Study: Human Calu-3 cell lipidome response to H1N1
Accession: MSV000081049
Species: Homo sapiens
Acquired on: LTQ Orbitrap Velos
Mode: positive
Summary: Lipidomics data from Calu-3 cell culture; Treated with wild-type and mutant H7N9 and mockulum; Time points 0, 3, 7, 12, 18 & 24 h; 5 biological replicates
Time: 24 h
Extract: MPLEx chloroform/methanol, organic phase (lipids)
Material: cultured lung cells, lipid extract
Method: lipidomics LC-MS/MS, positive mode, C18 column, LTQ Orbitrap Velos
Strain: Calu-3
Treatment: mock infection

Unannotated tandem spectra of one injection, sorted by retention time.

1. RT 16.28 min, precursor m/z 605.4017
strong (>30%): 95.084 97.100 109.100 111.116 121.100 123.115 265.249 267.264
medium (5-30%): 93.069 107.084 118.085 135.115 137.131 144.182 149.130 151.147 153.125 163.145 165.162 179.177 247.239 249.254 319.085 348.219 375.158 431.214 432.223 563.211

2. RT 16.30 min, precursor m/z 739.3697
strong (>30%): 545.387
medium (5-30%): 253.118 679.269
weak (<5%): 720.893 721.554

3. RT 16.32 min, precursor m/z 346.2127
strong (>30%): 207.061 311.260
medium (5-30%): 205.188 233.126 312.160 328.243 329.240
weak (<5%): 278.763

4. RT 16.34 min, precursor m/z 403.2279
strong (>30%): 329.195
medium (5-30%): 273.290 283.289 321.164 328.033 343.252 385.330
weak (<5%): 347.231

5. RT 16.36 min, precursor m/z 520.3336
strong (>30%): 183.974 502.351
medium (5-30%): 503.274

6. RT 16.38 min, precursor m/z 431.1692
strong (>30%): 335.149 375.108
medium (5-30%): 215.100 241.154 271.161 279.080 318.962 320.883 353.257
weak (<5%): 243.144

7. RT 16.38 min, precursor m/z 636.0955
strong (>30%): 133.084 134.087 292.232
medium (5-30%): 90.062 97.960 99.121 121.063 131.068 131.091 147.079 158.196 165.088 166.093 177.109 178.114 235.123 246.000 247.201 248.206 262.711 271.234 291.229 293.233 372.125 375.151 520.222 580.223

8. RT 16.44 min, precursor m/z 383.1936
strong (>30%): 351.214 365.355
medium (5-30%): 245.196 247.212 257.235 263.163 265.168 271.049 309.230 321.297 323.113 327.148 341.169 352.134 364.735 366.226
weak (<5%): 145.173 298.028 299.371 325.286

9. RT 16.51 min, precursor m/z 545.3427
strong (>30%): 183.988 485.242 526.368 527.341
medium (5-30%): 239.115 255.294 291.109 432.273 460.962 468.978 482.277 487.331 489.525 500.687 509.200 510.425 517.137 528.600 543.301
weak (<5%): 221.091 414.365 433.374 459.125 488.439 499.440

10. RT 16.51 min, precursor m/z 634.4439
strong (>30%): 133.084 247.202 291.228
medium (5-30%): 121.063 131.069 147.079 149.094 165.089 177.110 209.114 273.217
weak (<5%): 191.104 221.136 335.254

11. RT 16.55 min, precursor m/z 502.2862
strong (>30%): 361.257 485.359
medium (5-30%): 484.302

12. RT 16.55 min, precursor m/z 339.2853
strong (>30%): 339.285
medium (5-30%): 95.084 97.100 107.084 109.100 111.115 121.100 123.115 135.115 149.130 247.239 265.249 283.142
weak (<5%): 93.069 97.064 105.032 111.079 125.094 137.131 139.110 151.146 153.125 163.146 165.029 165.161 177.161 191.176 227.080

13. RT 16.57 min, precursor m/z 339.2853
strong (>30%): 247.197 265.230 283.132 321.338
medium (5-30%): 97.095 121.091 135.147 149.153 151.142 163.163 165.175 177.189 303.351
weak (<5%): 109.054 123.143 205.204 209.245 279.153

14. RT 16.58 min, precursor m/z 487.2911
strong (>30%): 375.167
medium (5-30%): 319.105 431.228

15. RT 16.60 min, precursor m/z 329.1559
strong (>30%): 187.109
medium (5-30%): 98.983 209.093 268.260 269.186
weak (<5%): 227.140

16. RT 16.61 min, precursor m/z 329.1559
strong (>30%): 187.086 269.151
medium (5-30%): 209.064 227.153 251.039 252.943 268.242 273.149 311.191

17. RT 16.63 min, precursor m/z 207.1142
strong (>30%): 91.053 129.068 207.114

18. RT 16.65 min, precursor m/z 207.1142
strong (>30%): 91.108 129.060
medium (5-30%): 151.132 189.164 203.116
weak (<5%): 107.008 204.159

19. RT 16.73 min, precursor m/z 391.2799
strong (>30%): 148.990 279.052
medium (5-30%): 113.020 166.897 261.059 313.194 373.099
weak (<5%): 331.045 335.047 374.218

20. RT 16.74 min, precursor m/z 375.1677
strong (>30%): 319.068
medium (5-30%): 255.149 256.146

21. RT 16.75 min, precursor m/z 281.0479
strong (>30%): 263.242
medium (5-30%): 169.151 225.145 235.259 245.281 262.185
weak (<5%): 163.021

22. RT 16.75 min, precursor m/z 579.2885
strong (>30%): 117.008 387.188 433.148 465.173
medium (5-30%): 331.126 337.018 359.076 369.178 377.086 393.080 409.110 415.137 523.138

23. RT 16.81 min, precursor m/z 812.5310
strong (>30%): 207.995 605.673 627.559 714.659 725.595
medium (5-30%): 454.243 528.325 727.591 794.751 795.660
weak (<5%): 715.422 726.558

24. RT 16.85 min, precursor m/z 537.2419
strong (>30%): 504.074 520.138
medium (5-30%): 281.050 282.056 453.163 479.179 496.093 519.422 528.512
weak (<5%): 475.436 476.808 526.410

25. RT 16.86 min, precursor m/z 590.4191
strong (>30%): 133.084 165.089 247.202 291.228
medium (5-30%): 121.063 147.079 149.094 163.110 177.110 191.104 209.114 273.218 335.253 447.252
weak (<5%): 131.069 135.079

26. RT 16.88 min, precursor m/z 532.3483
strong (>30%): 375.167 431.229
medium (5-30%): 487.290

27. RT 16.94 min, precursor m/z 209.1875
strong (>30%): 138.991 209.186
medium (5-30%): 95.085 109.100 120.981 121.100 131.047 135.115 149.130 187.879 191.177
weak (<5%): 97.100 98.983 107.084 111.079 111.116 123.115 135.079 139.110 148.986 151.110 163.110 163.146 169.870 181.097 191.105 191.141 197.876

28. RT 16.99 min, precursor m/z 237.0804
strong (>30%): 116.967 195.034 237.077
medium (5-30%): 134.977

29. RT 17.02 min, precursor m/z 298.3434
strong (>30%): 280.256
medium (5-30%): 219.111 220.059 263.310 281.096 282.225
weak (<5%): 262.292

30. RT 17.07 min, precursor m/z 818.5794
strong (>30%): 633.702 774.015 801.538 810.004
medium (5-30%): 329.055 401.220 418.349 501.282 601.361 609.827 692.679 709.964 728.770 731.707 737.704 765.066 783.303 791.852 792.526 800.881 802.171 806.296 818.571
weak (<5%): 385.181 511.376 536.835 628.856 720.702
